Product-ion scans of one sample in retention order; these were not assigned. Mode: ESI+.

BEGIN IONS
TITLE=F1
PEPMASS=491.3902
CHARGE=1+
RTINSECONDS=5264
195.004 13
253.246 16
333.339 9
379.232 12
418.301 10
430.349 11
431.320 21
432.319 12
450.117 10
452.944 9
453.867 15
455.121 39
473.328 100
474.370 49
END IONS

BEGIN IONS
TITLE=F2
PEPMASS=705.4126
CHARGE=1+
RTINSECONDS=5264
175.117 5
259.068 100
261.019 6
469.333 26
579.364 9
608.625 5
694.199 6
END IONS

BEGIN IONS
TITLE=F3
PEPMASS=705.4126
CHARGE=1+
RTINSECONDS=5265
259.035 46
469.352 100
579.349 4
687.622 8
END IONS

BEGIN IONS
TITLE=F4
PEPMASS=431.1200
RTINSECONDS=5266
98.985 100
208.955 41
210.952 19
316.930 5
318.926 5
320.923 8
361.030 6
413.081 25
END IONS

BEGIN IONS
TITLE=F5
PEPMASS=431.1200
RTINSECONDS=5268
125.076 4
208.925 11
210.977 4
237.035 56
311.380 4
318.938 41
319.899 7
320.902 100
321.987 4
343.025 18
370.358 4
371.150 8
413.058 56
414.141 11
END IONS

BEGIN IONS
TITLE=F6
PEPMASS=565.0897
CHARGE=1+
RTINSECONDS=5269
255.320 7
310.373 6
327.382 22
335.262 7
368.453 7
371.041 100
477.514 6
505.455 22
506.820 7
509.196 73
529.423 10
546.564 20
547.673 70
548.459 21
END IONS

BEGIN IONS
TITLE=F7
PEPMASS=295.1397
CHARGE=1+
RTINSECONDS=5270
137.165 7
195.238 7
221.220 5
233.246 5
235.105 11
237.077 30
238.217 5
251.134 6
253.118 17
259.251 8
263.215 8
267.290 12
277.148 100
278.000 17
END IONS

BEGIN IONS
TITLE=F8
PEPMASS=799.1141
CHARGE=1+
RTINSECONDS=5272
523.956 33
525.656 100
535.438 24
538.535 21
539.466 51
547.488 42
553.774 51
571.485 25
738.544 36
739.711 25
764.183 30
780.788 66
781.750 64
790.592 22
END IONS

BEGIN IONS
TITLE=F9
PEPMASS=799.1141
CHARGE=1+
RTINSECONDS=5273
510.597 48
523.730 54
524.610 95
525.567 67
527.439 45
543.610 52
544.538 41
545.722 55
547.485 77
554.630 43
605.210 49
668.598 41
763.804 43
780.729 100
END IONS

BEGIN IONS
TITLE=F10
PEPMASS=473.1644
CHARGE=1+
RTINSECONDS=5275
94.100 5
116.969 28
117.975 6
133.979 5
195.038 100
207.956 6
216.841 5
237.085 47
260.726 5
296.945 6
350.879 5
356.802 7
443.389 6
459.063 7
END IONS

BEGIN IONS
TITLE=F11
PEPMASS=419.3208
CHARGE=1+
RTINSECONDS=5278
127.081 49
141.066 11
149.041 22
191.138 4
247.166 6
261.211 20
275.077 100
289.192 10
293.162 26
303.247 4
378.188 4
401.314 22
402.324 7
410.910 7
END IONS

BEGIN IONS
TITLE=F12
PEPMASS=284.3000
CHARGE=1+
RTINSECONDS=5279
123.126 5
127.063 11
142.091 6
158.059 63
170.080 11
186.183 5
224.198 6
238.275 5
247.244 8
248.151 11
249.284 34
256.291 42
266.194 28
267.282 100
END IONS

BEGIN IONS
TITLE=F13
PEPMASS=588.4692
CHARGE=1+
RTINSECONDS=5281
128.095 12
142.126 32
156.137 15
227.139 14
447.518 21
448.366 24
528.675 36
530.101 11
546.880 11
553.351 17
569.338 13
570.549 48
571.504 100
579.866 12
END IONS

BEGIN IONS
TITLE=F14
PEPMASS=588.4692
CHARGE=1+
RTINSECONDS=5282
142.083 36
165.132 10
277.215 10
401.184 10
447.461 11
457.187 11
501.436 11
504.374 11
528.644 22
529.484 17
553.484 33
567.030 10
570.434 94
571.542 100
END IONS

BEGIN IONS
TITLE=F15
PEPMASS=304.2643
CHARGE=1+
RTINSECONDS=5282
107.101 2
111.043 2
118.985 3
121.901 2
149.113 2
232.041 4
237.893 4
248.967 2
268.268 3
276.032 2
304.264 100
END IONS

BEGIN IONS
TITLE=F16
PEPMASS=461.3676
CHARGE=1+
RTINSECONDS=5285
83.089 10
85.099 30
99.095 41
141.074 71
149.055 11
155.068 49
167.158 5
289.087 100
303.176 82
307.188 45
321.270 47
401.399 6
443.380 10
444.274 7
END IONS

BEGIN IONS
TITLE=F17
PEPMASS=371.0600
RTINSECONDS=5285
116.969 13
159.017 3
195.038 100
268.953 8
311.000 11
329.011 14
353.048 4
371.058 7
END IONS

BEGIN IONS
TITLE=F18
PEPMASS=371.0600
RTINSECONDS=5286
129.055 6
147.121 5
194.995 16
241.265 5
259.263 16
295.003 9
310.984 9
329.007 100
353.100 18
355.118 38
END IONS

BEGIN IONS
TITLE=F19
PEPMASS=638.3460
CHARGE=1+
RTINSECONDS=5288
283.264 5
311.297 6
393.091 6
394.092 5
525.185 9
526.189 26
581.248 12
582.252 100
END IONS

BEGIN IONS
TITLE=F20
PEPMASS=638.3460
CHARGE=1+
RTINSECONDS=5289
311.315 4
526.252 4
580.554 3
581.416 16
582.313 100
620.566 10
621.448 21
END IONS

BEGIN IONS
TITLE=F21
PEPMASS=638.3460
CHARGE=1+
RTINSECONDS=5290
526.263 5
581.228 18
582.320 100
620.810 20
621.651 18
END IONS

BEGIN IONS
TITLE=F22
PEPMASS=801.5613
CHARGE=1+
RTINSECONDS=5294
219.155 100
219.912 3
430.988 3
504.159 4
545.578 9
559.514 5
565.414 4
728.542 9
741.869 8
757.530 3
782.926 6
783.970 24
784.739 21
END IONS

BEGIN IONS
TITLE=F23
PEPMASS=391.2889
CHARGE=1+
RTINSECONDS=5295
113.073 22
149.047 100
167.049 32
233.133 5
247.204 4
261.186 19
279.182 100
289.232 5
331.198 7
347.387 4
349.090 7
373.369 40
374.352 8
391.286 12
END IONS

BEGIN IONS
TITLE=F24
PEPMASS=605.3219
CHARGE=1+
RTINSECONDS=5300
159.109 10
215.208 12
223.074 13
241.113 10
271.165 46
279.074 47
297.195 14
335.207 100
353.185 4
493.329 21
545.433 10
549.301 62
587.585 13
588.423 6
END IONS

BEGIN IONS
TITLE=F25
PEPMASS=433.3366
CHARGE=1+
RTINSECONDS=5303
98.985 43
149.025 100
208.956 4
210.952 7
318.895 3
327.015 3
330.082 3
END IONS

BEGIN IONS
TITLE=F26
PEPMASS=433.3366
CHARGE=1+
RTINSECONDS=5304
85.121 46
127.055 78
141.078 76
148.964 23
210.983 6
275.118 100
289.103 92
293.123 34
307.205 23
318.979 5
320.985 34
322.964 20
415.297 20
416.332 20
END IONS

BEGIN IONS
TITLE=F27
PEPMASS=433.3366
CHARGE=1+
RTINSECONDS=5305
85.061 40
99.129 12
127.048 52
141.086 70
149.074 23
275.069 100
289.099 82
293.144 30
307.141 26
321.006 18
321.981 3
322.894 13
415.278 18
416.277 7
END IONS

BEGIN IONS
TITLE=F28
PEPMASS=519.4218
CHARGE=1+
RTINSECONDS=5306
223.159 25
241.238 18
249.284 13
283.270 15
297.250 12
311.364 13
403.314 15
459.452 27
460.299 10
461.354 16
483.581 16
501.431 100
502.445 49
503.326 31
END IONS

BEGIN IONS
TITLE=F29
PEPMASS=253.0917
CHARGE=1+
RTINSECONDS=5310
151.077 5
169.115 9
175.053 9
177.132 10
191.127 5
193.014 100
195.044 43
197.143 8
207.211 6
210.964 88
217.231 10
225.159 6
235.160 48
236.118 6
END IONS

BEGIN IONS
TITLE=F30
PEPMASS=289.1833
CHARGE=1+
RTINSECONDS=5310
98.985 7
106.088 11
116.910 14
121.030 10
125.001 8
144.942 10
162.975 9
172.973 100
174.916 95
190.984 10
192.928 6
224.969 9
229.036 23
271.207 8
END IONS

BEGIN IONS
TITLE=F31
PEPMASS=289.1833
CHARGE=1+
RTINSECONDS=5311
105.067 9
105.957 6
163.169 15
171.142 9
179.170 6
199.158 5
219.196 9
224.948 15
228.116 9
228.972 90
230.064 24
246.834 16
271.237 100
272.200 13
END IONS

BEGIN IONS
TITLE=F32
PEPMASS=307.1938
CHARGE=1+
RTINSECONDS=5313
120.954 5
121.030 100
145.900 5
149.025 87
149.136 5
213.056 31
214.062 7
END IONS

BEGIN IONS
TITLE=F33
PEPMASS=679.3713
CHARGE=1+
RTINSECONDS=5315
319.221 10
339.130 7
399.183 9
433.523 8
473.540 8
591.559 14
622.968 8
635.792 18
637.836 11
643.152 10
645.474 9
661.557 100
662.449 87
670.659 34
END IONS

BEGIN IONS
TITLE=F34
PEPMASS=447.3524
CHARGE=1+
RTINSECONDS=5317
99.111 17
141.102 77
149.058 6
289.082 100
307.151 42
END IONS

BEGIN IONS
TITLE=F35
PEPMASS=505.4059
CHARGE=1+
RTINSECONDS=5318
209.204 9
227.283 8
235.189 12
253.187 21
283.111 10
285.237 9
445.329 18
447.427 11
463.236 7
464.463 7
469.389 10
487.481 100
488.426 53
497.147 10
END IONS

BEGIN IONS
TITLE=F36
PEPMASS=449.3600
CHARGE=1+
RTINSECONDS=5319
85.102 39
86.084 21
99.111 29
141.076 73
142.090 60
143.095 23
235.163 5
289.263 42
290.170 86
291.215 100
308.080 33
309.232 44
431.318 26
432.346 14
END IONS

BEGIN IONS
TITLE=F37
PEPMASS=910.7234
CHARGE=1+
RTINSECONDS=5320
557.194 60
576.741 47
609.622 53
622.144 58
627.569 50
653.674 50
737.583 51
748.237 60
766.474 78
820.677 52
825.975 48
853.197 48
877.541 64
892.680 100
END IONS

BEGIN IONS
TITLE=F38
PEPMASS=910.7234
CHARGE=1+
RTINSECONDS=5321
284.227 53
546.269 97
595.478 63
609.589 70
626.058 82
637.752 46
665.868 51
784.646 100
787.371 45
825.886 82
827.207 45
851.040 89
875.095 52
892.945 48
END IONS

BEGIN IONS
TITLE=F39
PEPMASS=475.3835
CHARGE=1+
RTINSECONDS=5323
99.109 22
141.142 67
155.138 28
169.141 35
239.110 26
289.155 75
303.209 66
307.186 31
317.240 40
321.163 31
335.298 38
417.351 28
457.365 100
458.376 73
END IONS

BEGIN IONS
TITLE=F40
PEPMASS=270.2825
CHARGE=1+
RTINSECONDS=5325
158.129 100
195.104 5
200.116 3
210.175 11
228.220 10
234.270 5
252.177 31
253.164 14
END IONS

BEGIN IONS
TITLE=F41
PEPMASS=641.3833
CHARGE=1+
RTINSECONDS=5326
194.973 41
255.238 21
283.236 47
284.274 19
311.380 16
339.136 13
469.504 14
504.347 15
581.375 14
583.489 12
606.573 25
622.991 27
623.727 100
624.686 26
END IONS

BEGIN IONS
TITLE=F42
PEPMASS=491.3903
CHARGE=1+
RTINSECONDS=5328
395.328 7
403.207 17
417.243 7
431.239 26
432.176 9
445.431 11
450.042 10
453.084 13
455.106 26
456.133 7
473.347 100
474.347 18
475.507 7
483.272 15
END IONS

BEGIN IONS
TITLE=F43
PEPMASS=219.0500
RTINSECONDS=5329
124.895 4
140.961 100
145.137 10
163.197 21
173.107 4
175.178 8
177.154 16
178.091 7
187.927 7
191.218 11
192.150 4
201.169 44
202.134 5
203.227 4
END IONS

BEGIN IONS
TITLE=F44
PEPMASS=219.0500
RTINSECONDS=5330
121.128 6
132.977 7
135.142 11
140.989 100
151.199 9
155.043 9
156.094 6
158.949 8
159.928 12
161.017 14
163.075 16
177.100 7
187.133 11
201.059 66
END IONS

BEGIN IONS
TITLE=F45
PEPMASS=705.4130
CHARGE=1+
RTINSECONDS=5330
150.859 4
201.105 4
218.759 4
259.068 100
348.172 4
354.436 3
393.130 4
395.677 4
469.332 17
538.506 4
566.406 4
579.362 6
593.634 4
647.073 3
END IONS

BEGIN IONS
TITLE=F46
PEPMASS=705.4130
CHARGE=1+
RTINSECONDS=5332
259.025 45
449.273 4
469.347 100
470.434 3
579.448 6
645.736 3
687.640 7
END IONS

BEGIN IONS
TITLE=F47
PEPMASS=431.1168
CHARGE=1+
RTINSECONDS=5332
98.985 100
130.027 3
137.107 3
195.037 8
208.955 23
210.952 14
311.298 12
316.929 25
343.022 4
345.854 3
361.030 13
413.082 72
END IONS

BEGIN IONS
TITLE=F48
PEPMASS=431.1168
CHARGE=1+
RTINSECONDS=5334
125.110 7
208.946 8
237.039 77
311.335 12
318.948 41
320.898 53
321.825 6
343.065 27
371.162 13
374.705 8
375.336 6
412.414 8
413.210 100
414.180 26
END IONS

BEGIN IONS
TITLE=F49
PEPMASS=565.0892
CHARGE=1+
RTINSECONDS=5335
271.222 8
279.255 9
294.188 10
309.360 20
328.344 11
335.247 15
371.064 100
453.369 8
505.450 16
509.223 70
523.442 11
546.732 28
547.701 53
548.417 32
END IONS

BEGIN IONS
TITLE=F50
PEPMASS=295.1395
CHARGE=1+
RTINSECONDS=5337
181.013 8
221.257 8
233.163 7
235.102 33
237.127 45
239.140 8
249.204 8
253.119 20
259.237 10
263.253 8
268.066 9
277.267 100
278.180 7
286.057 8
END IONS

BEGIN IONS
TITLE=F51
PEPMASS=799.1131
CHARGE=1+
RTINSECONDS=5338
428.775 27
524.649 70
525.533 77
539.735 29
543.551 53
545.546 79
547.363 48
551.664 32
553.907 40
707.678 24
711.537 53
765.608 70
780.747 56
781.735 100
END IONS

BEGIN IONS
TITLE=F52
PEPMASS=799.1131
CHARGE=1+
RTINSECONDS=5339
295.210 22
521.485 23
525.549 84
538.612 26
539.484 27
543.581 41
605.160 28
690.953 31
740.134 28
765.291 21
766.587 37
780.641 25
781.849 100
782.683 24
END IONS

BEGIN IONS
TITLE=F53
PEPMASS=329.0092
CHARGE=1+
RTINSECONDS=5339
98.985 100
116.969 9
174.994 15
176.991 7
195.038 51
268.266 31
268.953 8
311.001 4
END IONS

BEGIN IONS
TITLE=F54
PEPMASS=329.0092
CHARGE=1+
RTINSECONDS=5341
137.034 4
174.926 12
177.072 7
194.966 5
250.906 49
252.956 100
255.066 4
268.224 38
269.162 8
283.307 4
293.236 4
310.972 33
311.896 5
END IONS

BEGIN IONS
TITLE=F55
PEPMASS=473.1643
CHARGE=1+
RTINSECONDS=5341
116.969 20
117.100 5
145.876 5
157.901 5
171.982 5
195.038 100
237.086 49
305.360 6
341.154 6
435.954 4
END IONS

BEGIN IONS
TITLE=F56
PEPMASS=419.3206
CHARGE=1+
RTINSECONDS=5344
113.101 8
127.018 77
141.175 13
148.951 36
261.177 11
275.107 100
289.232 14
293.187 39
303.239 9
307.301 7
377.273 7
401.277 41
402.280 11
419.322 9
END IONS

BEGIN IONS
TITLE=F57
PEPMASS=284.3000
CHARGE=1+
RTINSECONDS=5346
142.121 7
152.004 5
154.140 5
158.086 75
170.125 11
223.018 9
224.083 10
242.226 6
248.312 13
249.292 63
252.107 8
256.239 88
266.267 44
267.237 100
END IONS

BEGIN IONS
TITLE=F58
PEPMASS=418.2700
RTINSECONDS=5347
165.103 15
166.091 31
182.100 26
203.092 15
237.080 21
251.125 29
329.227 20
358.231 35
362.101 64
374.216 26
376.186 19
383.077 31
400.312 96
401.365 100
END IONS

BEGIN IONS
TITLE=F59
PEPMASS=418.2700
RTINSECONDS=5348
139.087 18
165.177 41
166.054 33
182.163 31
237.145 30
251.164 46
305.261 17
332.347 22
358.248 100
362.306 17
376.202 50
383.175 32
400.344 42
401.350 78
END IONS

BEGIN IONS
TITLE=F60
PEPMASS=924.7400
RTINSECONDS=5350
345.350 19
352.285 21
520.536 29
585.208 22
619.559 33
706.488 23
758.740 24
813.383 46
818.903 41
854.732 41
865.719 24
888.589 21
906.751 100
907.896 38
END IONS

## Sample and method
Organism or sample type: Mus musculus
Acquired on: LTQ Orbitrap Velos
Preparation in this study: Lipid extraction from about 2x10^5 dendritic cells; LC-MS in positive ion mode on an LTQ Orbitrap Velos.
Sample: method: lipidomics, positive mode, LTQ Orbitrap Velos; time: 8 h; material: dendritic cells; treatment: West Nile virus wild type (WNV-NY)
Data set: Mouse dendritic cell lipidome response to wild-type West Nile virus (WNV-NY)
